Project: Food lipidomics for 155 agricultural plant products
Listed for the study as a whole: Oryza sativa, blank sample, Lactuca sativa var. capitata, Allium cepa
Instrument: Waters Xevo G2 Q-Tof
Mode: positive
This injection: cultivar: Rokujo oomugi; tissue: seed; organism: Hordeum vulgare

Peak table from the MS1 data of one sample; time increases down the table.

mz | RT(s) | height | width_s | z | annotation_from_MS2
624.556 | 315 | 6.6e3 | 9 | 1 |
337.274 | 315 | 5.4e3 | 7 | - |
800.662 | 317 | 2.4e3 | 10 | - |
565.566 | 319 | 5.4e4 | 6 | 1 |
575.504 | 319 | 2.9e4 | 8 | 1 |
946.770 | 319 | 1.0e4 | 8 | 1 |
926.746 | 319 | 4.2e3 | 13 | 1 |
636.555 | 321 | 9.1e4 | 9 | 1 | DG 36:3, C39H70O5 [M+NH4]+
423.396 | 321 | 4.2e3 | 6 | - |
927.733 | 321 | 4.1e3 | 10 | - |
641.509 | 323 | 7.9e3 | 10 | 1 |
657.486 | 323 | 3.0e3 | 10 | 1 |
392.286 | 324 | 2.1e3 | 16 | - |
851.709 | 325 | 6.7e3 | 11 | 1 |
676.552 | 325 | 6.5e3 | 4 | 1 |
929.750 | 325 | 4.1e3 | 10 | - |
602.521 | 325 | 2.1e3 | 5 | - |
1017.761 | 325 | 8.5e3 | 5 | 1 |
1000.732 | 325 | 4.2e3 | 5 | 1 |
601.509 | 326 | 3.2e3 | 3 | - |
1022.704 | 326 | 2.4e3 | 5 | - |
906.766 | 326 | 2.3e3 | 5 | - |
844.684 | 328 | 7.4e3 | 6 | 1 |
1074.819 | 329 | 2.2e3 | 7 | 1 |
586.539 | 329 | 2.3e4 | 9 | 1 | DG 32:0, C35H68O5 [M+NH4]+
624.555 | 329 | 4.3e3 | 5 | 1 |
279.160 | 330 | 2.6e3 | 153 | - |
591.496 | 331 | 5.0e3 | 8 | 1 |
788.633 | 331 | 3.8e3 | 5 | 1 |
922.769 | 333 | 1.2e4 | 10 | 1 |
617.511 | 334 | 1.1e4 | 11 | 1 |
551.504 | 334 | 1.0e4 | 6 | 1 |
656.615 | 334 | 4.7e3 | 6 | - |
927.727 | 334 | 3.7e3 | 10 | - |
612.556 | 336 | 1.2e5 | 6 | 1 | DG 34:1, C37H70O5 [M+NH4]+
595.529 | 336 | 4.6e3 | 6 | - |
633.483 | 336 | 4.3e3 | 7 | 1 |
626.572 | 336 | 2.5e3 | 6 | - |
928.760 | 338 | 1.2e4 | 7 | 1 |
842.664 | 338 | 3.4e3 | 11 | 1 |
1055.771 | 338 | 2.9e3 | 9 | 1 |
1050.816 | 339 | 1.3e4 | 10 | 1 |
993.764 | 339 | 1.1e4 | 7 | - |
577.516 | 339 | 6.1e3 | 10 | - |
976.737 | 339 | 5.1e3 | 9 | - |
652.551 | 339 | 4.7e3 | 6 | - |
920.747 | 339 | 2.2e3 | 11 | - |
1019.776 | 341 | 1.2e5 | 7 | 1 |
1002.750 | 341 | 5.6e4 | 7 | 1 |
946.769 | 341 | 1.3e4 | 8 | 1 |
1024.733 | 341 | 1.1e4 | 8 | 1 |
572.538 | 341 | 4.8e3 | 7 | 1 |
800.611 | 341 | 2.5e3 | 8 | - |
638.570 | 345 | 3.5e4 | 13 | 1 | DG 36:2, C39H72O5 [M+NH4]+
678.566 | 345 | 2.8e3 | 5 | - |
659.493 | 345 | 2.2e3 | 4 | 1 |
679.588 | 346 | 2.1e3 | 9 | - |
643.524 | 347 | 4.1e3 | 7 | 1 |
764.638 | 347 | 3.8e3 | 6 | 1 |
898.766 | 347 | 3.3e3 | 14 | 1 |
640.616 | 348 | 3.6e3 | 6 | 1 |
664.586 | 349 | 5.4e3 | 8 | 1 |
926.742 | 349 | 2.8e3 | 20 | 1 |
603.532 | 349 | 2.1e3 | 7 | 1 |
593.597 | 350 | 1.2e4 | 6 | 1 |
1050.773 | 350 | 5.8e3 | 6 | 1 |
670.633 | 350 | 5.1e3 | 5 | 1 |
666.636 | 351 | 6.0e3 | 6 | 1 |
904.756 | 352 | 1.1e4 | 9 | 1 |
854.684 | 352 | 5.5e3 | 11 | 1 |
1026.814 | 352 | 2.4e3 | 5 | 1 |
995.775 | 353 | 1.5e5 | 7 | 1 |
978.749 | 353 | 7.9e4 | 7 | 1 | C57H105NO9P+
1000.731 | 353 | 1.1e4 | 11 | 1 |
682.633 | 353 | 6.9e3 | 6 | 1 |
1016.707 | 353 | 2.7e3 | 10 | 1 |
1036.796 | 353 | 2.3e3 | 7 | 1 |
922.769 | 356 | 1.5e4 | 8 | 1 |
1009.788 | 356 | 2.2e3 | 8 | - |
1021.791 | 358 | 2.3e4 | 8 | 1 |
928.757 | 358 | 1.3e4 | 18 | 1 |
1004.764 | 358 | 1.1e4 | 9 | 1 |
842.687 | 361 | 4.4e3 | 7 | 1 |
1027.776 | 363 | 3.0e4 | 6 | 1 |
1031.730 | 363 | 5.7e3 | 9 | 1 |
392.288 | 363 | 2.5e3 | 94 | - |
950.803 | 363 | 2.5e3 | 10 | - |
684.651 | 364 | 2.2e4 | 6 | 1 |
519.297 | 366 | 1.1e4 | 6 | 1 |
517.296 | 366 | 1.0e4 | 6 | - |
971.794 | 366 | 9.5e3 | 7 | 1 |
830.687 | 366 | 6.6e3 | 6 | 1 |
954.758 | 366 | 4.1e3 | 6 | 1 |
640.589 | 366 | 3.7e3 | 8 | - |
902.739 | 366 | 2.4e3 | 21 | - |
930.777 | 367 | 8.5e4 | 7 | 1 | C57H100O8 [M+NH4]+
935.731 | 368 | 1.6e4 | 7 | 1 |
951.716 | 368 | 3.2e3 | 6 | - |
908.739 | 368 | 3.0e3 | 8 | - |
909.720 | 370 | 2.6e3 | 9 | - |
997.794 | 371 | 1.5e4 | 6 | 1 |
856.702 | 371 | 1.2e4 | 6 | 1 | C53H94NO7+
980.768 | 371 | 9.6e3 | 6 | 1 |
600.572 | 372 | 7.8e3 | 6 | 1 |
1072.807 | 373 | 2.3e3 | 7 | 1 |
818.686 | 374 | 7.8e3 | 6 | 1 |
1002.772 | 375 | 1.8e4 | 7 | 1 |
904.761 | 375 | 1.5e4 | 12 | 1 |
1007.731 | 375 | 3.3e3 | 8 | 1 |
884.737 | 377 | 3.7e3 | 6 | 1 |
1023.799 | 378 | 3.1e3 | 8 | 1 |
668.655 | 379 | 1.0e4 | 6 | 1 |
1028.785 | 379 | 5.7e3 | 5 | 1 |
698.664 | 381 | 2.8e3 | 6 | 1 |
906.777 | 382 | 9.5e4 | 6 | 1 | C55H104NO8+
911.743 | 382 | 3.3e4 | 8 | - |
947.803 | 382 | 5.1e3 | 8 | 1 |
927.706 | 382 | 4.1e3 | 7 | 1 |
910.751 | 383 | 2.4e4 | 10 | - | C57H100NO7+
1196.879 | 383 | 2.4e3 | 8 | 1 |
832.704 | 385 | 2.0e4 | 6 | 1 | C51H94NO7+
837.660 | 385 | 3.7e3 | 7 | 1 |
932.791 | 386 | 1.4e4 | 7 | 1 |
1048.804 | 386 | 8.3e3 | 6 | 1 |
937.743 | 387 | 3.4e3 | 7 | 1 |
912.764 | 388 | 7.4e4 | 7 | 1 | C57H102NO7+
877.730 | 389 | 6.3e3 | 7 | 1 |
953.786 | 389 | 4.2e3 | 9 | 1 |
933.692 | 389 | 2.9e3 | 8 | - |
880.761 | 390 | 2.9e3 | 9 | 1 |
891.708 | 394 | 4.1e3 | 5 | 1 |
907.675 | 394 | 2.2e3 | 7 | - |
886.751 | 394 | 4.1e4 | 10 | 1 | C55H100NO7+
928.770 | 394 | 3.8e3 | 6 | 1 |
908.734 | 396 | 5.2e3 | 6 | 1 |
882.776 | 397 | 1.9e4 | 7 | 1 | TG 50:1;O2, C53H100O8 [M+NH4]+
927.780 | 397 | 3.1e3 | 13 | - |
1056.816 | 397 | 3.0e3 | 7 | 1 |
912.766 | 399 | 1.3e5 | 7 | 1 | C57H102NO7+
877.728 | 399 | 8.0e3 | 8 | 1 |
953.796 | 399 | 6.4e3 | 7 | 1 |
1024.803 | 399 | 5.6e3 | 7 | 1 |
933.693 | 399 | 3.3e3 | 7 | 1 |
917.721 | 400 | 9.9e3 | 8 | 1 |
926.786 | 400 | 2.7e3 | 8 | - |
918.716 | 401 | 4.7e3 | 6 | - |
908.789 | 402 | 9.5e3 | 7 | 1 |
853.725 | 403 | 8.3e3 | 6 | 1 |
891.773 | 403 | 3.9e3 | 6 | - |
894.728 | 404 | 5.3e3 | 5 | - |
884.733 | 404 | 4.5e3 | 7 | 1 |
465.466 | 406 | 7.5e3 | 53 | 1 |
694.638 | 407 | 3.1e3 | 7 | - |
482.493 | 408 | 5.0e3 | 56 | - |
862.753 | 409 | 1.5e4 | 7 | 1 |
934.809 | 409 | 7.9e3 | 6 | 1 |
1032.813 | 409 | 7.9e3 | 7 | 1 |
904.764 | 409 | 2.3e3 | 16 | - |
728.662 | 410 | 3.8e3 | 7 | - |
711.634 | 410 | 2.5e3 | 7 | 1 |
888.769 | 412 | 2.1e5 | 9 | 1 | C55H98O7 [M+NH4]+
929.792 | 412 | 1.2e4 | 9 | 1 |
909.700 | 412 | 4.1e3 | 12 | - |
910.751 | 414 | 3.1e4 | 7 | 1 |
1058.829 | 414 | 1.8e4 | 7 | 1 |
893.724 | 414 | 1.3e4 | 12 | 1 |
853.731 | 414 | 1.2e4 | 9 | 1 |
902.787 | 414 | 3.5e3 | 9 | 1 |
1064.784 | 414 | 2.5e3 | 7 | 1 |
914.782 | 418 | 4.1e4 | 8 | 1 | C57H104NO7+
955.804 | 418 | 3.1e3 | 12 | - |
829.735 | 418 | 2.2e3 | 8 | - |
879.738 | 418 | 2.1e3 | 7 | 1 |
860.737 | 419 | 2.7e3 | 11 | - |
910.802 | 423 | 3.1e3 | 6 | - |
1039.780 | 425 | 1.2e4 | 7 | 1 |
1055.752 | 425 | 2.4e3 | 5 | - |
864.766 | 426 | 1.3e5 | 8 | 1 | TG 50:2;O, C53H98O7 [M+NH4]+
1034.825 | 426 | 1.0e5 | 7 | 1 |
905.794 | 426 | 9.6e3 | 6 | 1 |
869.723 | 426 | 6.0e3 | 9 | 1 |
847.745 | 426 | 3.0e3 | 9 | - |
885.692 | 426 | 2.5e3 | 11 | - |
886.750 | 427 | 3.0e4 | 15 | 1 | C53H101NNaO7+
829.731 | 427 | 4.9e3 | 11 | 1 |
928.785 | 427 | 2.5e3 | 13 | - |
885.701 | 427 | 2.2e3 | 10 | - |
890.781 | 429 | 5.7e4 | 9 | 1 | C55H104NO7+
1060.846 | 429 | 2.9e3 | 6 | - |
927.770 | 429 | 2.7e3 | 11 | - |
931.805 | 429 | 2.2e3 | 11 | - |
912.766 | 432 | 6.9e4 | 6 | 1 | C57H102NO7+
895.737 | 432 | 4.8e3 | 10 | 1 |
953.792 | 432 | 4.6e3 | 9 | 1 |
917.725 | 432 | 3.5e3 | 7 | - |
932.813 | 432 | 2.4e3 | 10 | - |
862.747 | 435 | 1.4e4 | 7 | 1 | C53H100NO7+
916.794 | 438 | 2.3e4 | 8 | 1 |
1015.773 | 438 | 8.2e3 | 6 | 1 |
1010.822 | 440 | 3.3e4 | 6 | 1 |
921.753 | 440 | 2.1e3 | 9 | 1 |
812.655 | 441 | 3.8e4 | 7 | 1 |
853.682 | 441 | 3.3e3 | 6 | 1 |
1036.838 | 443 | 1.1e4 | 7 | 1 |
942.813 | 443 | 3.4e3 | 7 | 1 |
690.585 | 443 | 2.8e3 | 5 | - |
1041.792 | 443 | 2.7e3 | 7 | - |
868.795 | 443 | 2.3e3 | 7 | - |
891.730 | 444 | 1.6e4 | 7 | - |
866.778 | 444 | 1.6e4 | 6 | 1 | C53H104NO7+
894.737 | 444 | 2.9e3 | 6 | - |
888.764 | 445 | 9.0e4 | 7 | 1 | C53H103NNaO7+
929.790 | 445 | 7.0e3 | 7 | 1 |
892.719 | 445 | 2.1e3 | 7 | - |
893.722 | 446 | 5.4e3 | 10 | - |
909.694 | 446 | 2.5e3 | 9 | - |
914.780 | 448 | 3.1e4 | 7 | 1 | C57H104NO7+
955.805 | 448 | 2.2e3 | 7 | 1 |
397.381 | 448 | 2.1e3 | 8 | 1 |
955.793 | 449 | 2.4e3 | 7 | 1 |
1062.853 | 450 | 4.5e3 | 6 | 1 |
892.792 | 452 | 1.5e4 | 9 | 1 |
840.702 | 452 | 4.7e3 | 5 | 1 |
419.315 | 455 | 4.6e3 | 43 | - |
918.810 | 455 | 6.3e3 | 6 | 1 |
866.722 | 455 | 5.4e3 | 4 | 1 |
228.197 | 455 | 2.3e3 | 32 | - |
1012.838 | 456 | 3.6e3 | 4 | 1 |
170.129 | 456 | 2.9e3 | 195 | - |
121.123 | 456 | 2.3e3 | 104 | - |
614.586 | 457 | 5.2e3 | 4 | 1 |
279.159 | 457 | 2.1e3 | 20 | - |
816.706 | 458 | 4.2e3 | 7 | 1 |
864.764 | 459 | 1.7e4 | 6 | 1 | C53H102NO7+
640.602 | 459 | 4.0e3 | 5 | 1 |
892.739 | 461 | 2.7e5 | 6 | 1 | TG 54:8, C57H94O6 [M+NH4]+
933.763 | 461 | 1.4e4 | 6 | 1 | C59H101N2O6+
897.694 | 461 | 1.2e4 | 6 | 1 | C57H94NaO6+
913.669 | 461 | 5.9e3 | 7 | 1 |
920.764 | 461 | 4.6e3 | 7 | 1 |
906.758 | 461 | 4.4e3 | 6 | 1 |
893.626 | 461 | 3.1e3 | 4 | - |
962.786 | 461 | 2.6e3 | 7 | - |
1008.819 | 461 | 2.4e3 | 6 | - |
890.779 | 463 | 1.5e4 | 7 | 1 |
1038.854 | 463 | 4.7e3 | 7 | 1 |
666.583 | 463 | 2.1e3 | 7 | - |
854.724 | 464 | 6.7e3 | 6 | 1 |
392.287 | 464 | 3.0e3 | 60 | - |
170.130 | 464 | 2.9e3 | 109 | 1 |
880.743 | 465 | 3.6e3 | 6 | 1 |
842.723 | 467 | 2.6e4 | 5 | 1 | C53H96NO6+
883.754 | 467 | 3.0e3 | 6 | 1 |
916.795 | 469 | 1.1e4 | 8 | 1 |
942.798 | 472 | 2.5e3 | 8 | - |
1185.000 | 472 | 4.5e3 | 10 | 1 |
942.811 | 472 | 2.2e3 | 7 | - |
873.697 | 473 | 5.4e3 | 10 | 1 |
868.738 | 474 | 1.3e5 | 7 | 1 | TG 52:6, C55H94O6 [M+NH4]+
909.766 | 474 | 8.7e3 | 8 | 1 |
792.711 | 474 | 3.6e3 | 10 | 1 |
922.781 | 476 | 7.7e3 | 8 | - |
894.753 | 477 | 1.6e6 | 6 | 1 |
935.780 | 477 | 5.3e4 | 6 | 1 |
895.640 | 477 | 1.3e4 | 9 | - |
908.769 | 477 | 6.1e3 | 9 | - |
895.905 | 477 | 5.4e3 | 6 | - |
964.796 | 477 | 3.9e3 | 9 | - |
965.787 | 477 | 3.7e3 | 7 | - |
985.626 | 477 | 3.1e3 | 6 | - |
983.624 | 477 | 2.7e3 | 5 | - |
1024.853 | 477 | 2.5e3 | 8 | 1 |
899.713 | 479 | 1.4e4 | 9 | 1 |
915.681 | 479 | 7.0e3 | 10 | 1 |
1010.833 | 479 | 5.0e3 | 7 | 1 |
856.738 | 480 | 2.5e4 | 7 | - | C54H98NO6+
882.753 | 482 | 2.1e4 | 7 | 1 | C56H100NO6+
818.721 | 482 | 6.3e3 | 9 | 1 |
858.747 | 482 | 5.2e3 | 9 | - |
844.737 | 484 | 1.3e5 | 7 | 1 | TG 50:4, C53H94O6 [M+NH4]+
885.765 | 484 | 8.7e3 | 7 | 1 |
849.693 | 484 | 7.8e3 | 5 | 1 |
892.796 | 484 | 3.8e3 | 8 | 1 |
865.665 | 485 | 4.1e3 | 5 | - |
1190.990 | 486 | 2.4e3 | 12 | - |
1160.997 | 488 | 2.3e3 | 11 | 1 |
875.711 | 489 | 1.2e4 | 7 | 1 |
891.681 | 489 | 4.5e3 | 10 | 1 |
870.755 | 491 | 1.1e6 | 9 | 1 | TG 52:5, C55H96O6 [M+NH4]+
911.783 | 491 | 4.0e4 | 7 | 1 | C57H103N2O6+
926.811 | 491 | 3.1e3 | 16 | - |
986.850 | 491 | 2.4e3 | 10 | 1 |
1000.853 | 491 | 2.1e3 | 10 | - |
870.594 | 493 | 4.3e3 | 10 | - |
896.771 | 495 | 3.6e6 | 8 | 1 | TG 54:6, C57H98O6 [M+NH4]+
937.798 | 495 | 7.7e4 | 8 | 1 | C59H105N2O6+
898.652 | 495 | 2.1e4 | 12 | - |
924.801 | 495 | 7.2e3 | 12 | 1 |
987.644 | 495 | 5.7e3 | 12 | - |
1012.857 | 495 | 5.1e3 | 8 | 1 |
985.643 | 495 | 5.0e3 | 8 | - |
1026.872 | 495 | 4.0e3 | 8 | - |
832.742 | 497 | 9.1e3 | 12 | - |
910.792 | 497 | 5.9e3 | 13 | - |
967.812 | 497 | 4.7e3 | 8 | 1 |
966.814 | 497 | 3.9e3 | 10 | - |
952.828 | 497 | 3.5e3 | 14 | 1 |
820.738 | 499 | 5.0e4 | 10 | 1 | TG 48:2, C51H94O6 [M+NH4]+
858.755 | 499 | 3.9e4 | 11 | 1 | TG 51:4, C54H96O6 [M+NH4]+
901.727 | 499 | 1.2e4 | 13 | 1 |
917.699 | 499 | 6.4e3 | 8 | 1 |
884.770 | 501 | 2.7e4 | 10 | 1 | C56H102NO6+
1166.991 | 501 | 4.5e3 | 16 | 1 |
923.788 | 503 | 1.1e4 | 8 | - |
782.719 | 503 | 2.2e3 | 16 | - |
846.753 | 507 | 2.0e5 | 11 | 1 | TG 50:3, C53H96O6 [M+NH4]+
887.780 | 507 | 9.8e3 | 9 | 1 |
886.779 | 507 | 7.4e3 | 18 | - |
878.728 | 507 | 5.8e3 | 7 | - |
910.783 | 507 | 5.6e3 | 7 | - |
893.701 | 507 | 4.2e3 | 9 | - |
913.796 | 509 | 8.7e4 | 9 | 1 |
873.006 | 509 | 1.2e4 | 8 | - |
988.855 | 509 | 7.2e3 | 8 | 1 |
1002.871 | 509 | 5.1e3 | 9 | 1 |
872.770 | 510 | 4.2e6 | 9 | 1 |
874.115 | 510 | 8.0e4 | 6 | - |
961.639 | 510 | 5.0e3 | 8 | 1 |
943.810 | 510 | 4.3e3 | 9 | 1 |
834.754 | 512 | 1.1e4 | 10 | 1 |
898.785 | 514 | 2.8e6 | 9 | 1 | TG 54:5, C57H100O6 [M+NH4]+
939.812 | 514 | 6.0e4 | 11 | 1 | C59H107N2O6+
881.751 | 514 | 2.7e3 | 12 | - |
988.662 | 514 | 2.4e3 | 11 | - |
860.769 | 517 | 2.7e4 | 11 | 1 | C54H102NO6+
1015.866 | 517 | 4.6e3 | 9 | 1 |
968.828 | 517 | 4.2e3 | 11 | 1 |
903.780 | 517 | 4.2e3 | 16 | - |
796.739 | 517 | 2.9e3 | 9 | - |
903.744 | 519 | 1.1e4 | 9 | - |
1014.865 | 519 | 2.6e3 | 13 | - |
1142.989 | 519 | 2.5e3 | 16 | - |
924.802 | 521 | 1.3e5 | 8 | 1 | TG 56:6, C59H102O6 [M+NH4]+
822.754 | 521 | 1.8e4 | 8 | 1 | C51H100NO6+
930.759 | 521 | 3.0e3 | 10 | - |
886.786 | 523 | 4.6e4 | 8 | 1 | TG 53:4, C56H100O6 [M+NH4]+
853.725 | 525 | 1.2e4 | 10 | 1 |
848.769 | 527 | 2.2e6 | 8 | 1 | TG 50:2, C53H98O6 [M+NH4]+
889.798 | 527 | 5.9e4 | 8 | 1 | C55H105N2O6+
912.801 | 527 | 8.9e3 | 8 | - |
964.851 | 527 | 4.8e3 | 8 | - |
892.804 | 527 | 3.2e3 | 8 | - |
876.674 | 529 | 3.6e3 | 9 | - |
874.782 | 531 | 2.6e6 | 9 | 1 |
915.808 | 531 | 6.2e4 | 13 | 1 | C57H107N2O6+
990.865 | 531 | 4.8e3 | 11 | - |
879.737 | 531 | 3.7e3 | 15 | 1 |
963.648 | 531 | 3.0e3 | 9 | - |
895.722 | 531 | 2.2e3 | 9 | - |
900.797 | 535 | 1.6e6 | 8 | 1 |
941.824 | 535 | 4.6e4 | 11 | 1 |
901.121 | 535 | 9.6e3 | 6 | 1 |
837.771 | 535 | 2.8e3 | 10 | - |
1030.896 | 535 | 2.5e3 | 11 | - |
901.191 | 535 | 2.5e3 | 8 | - |
905.755 | 538 | 9.8e3 | 11 | - |
1016.875 | 538 | 4.2e3 | 11 | - |
971.841 | 538 | 3.8e3 | 11 | 1 |
922.725 | 538 | 2.6e3 | 13 | - |
836.777 | 538 | 2.6e3 | 15 | - |
902.698 | 538 | 2.5e3 | 11 | - |
926.813 | 542 | 4.3e5 | 8 | 1 | TG 56:5, C59H104O6 [M+NH4]+
862.783 | 542 | 2.9e4 | 8 | 1 | C54H104NO6+
967.839 | 542 | 2.1e4 | 6 | 1 |
931.769 | 542 | 9.1e3 | 8 | - |
947.744 | 542 | 4.3e3 | 8 | - |
955.848 | 542 | 2.6e3 | 10 | - |
121.125 | 542 | 2.2e3 | 21 | - |
888.799 | 544 | 2.7e4 | 10 | 1 | TG 53:3, C56H102O6 [M+NH4]+
824.766 | 546 | 2.8e4 | 8 | 1 |
871.710 | 546 | 4.2e3 | 8 | 1 |
678.614 | 546 | 3.6e3 | 10 | 1 |
850.782 | 548 | 6.0e5 | 8 | 1 |
891.810 | 548 | 2.7e4 | 8 | 1 |
952.829 | 548 | 1.9e4 | 12 | 1 | C61H110NO6+
855.739 | 548 | 1.1e4 | 8 | - |
980.875 | 548 | 2.5e3 | 14 | 1 |
914.812 | 550 | 7.4e3 | 12 | - |
876.798 | 552 | 1.0e6 | 10 | 1 | TG 52:2, C55H102O6 [M+NH4]+
917.825 | 552 | 3.4e4 | 10 | 1 | C57H109N2O6+
881.754 | 552 | 9.3e3 | 10 | 1 |
890.811 | 552 | 4.5e3 | 8 | - |
897.731 | 554 | 3.5e3 | 12 | 1 |
992.876 | 554 | 3.4e3 | 12 | 1 |
940.837 | 554 | 3.1e3 | 14 | - |
947.847 | 554 | 2.6e3 | 12 | 1 |
941.827 | 554 | 2.3e3 | 14 | - |
902.692 | 556 | 7.4e3 | 8 | - |
902.815 | 558 | 7.0e5 | 10 | 1 | TG 54:3, C57H104O6 [M+NH4]+
943.843 | 558 | 2.6e4 | 10 | 1 | C59H111N2O6+
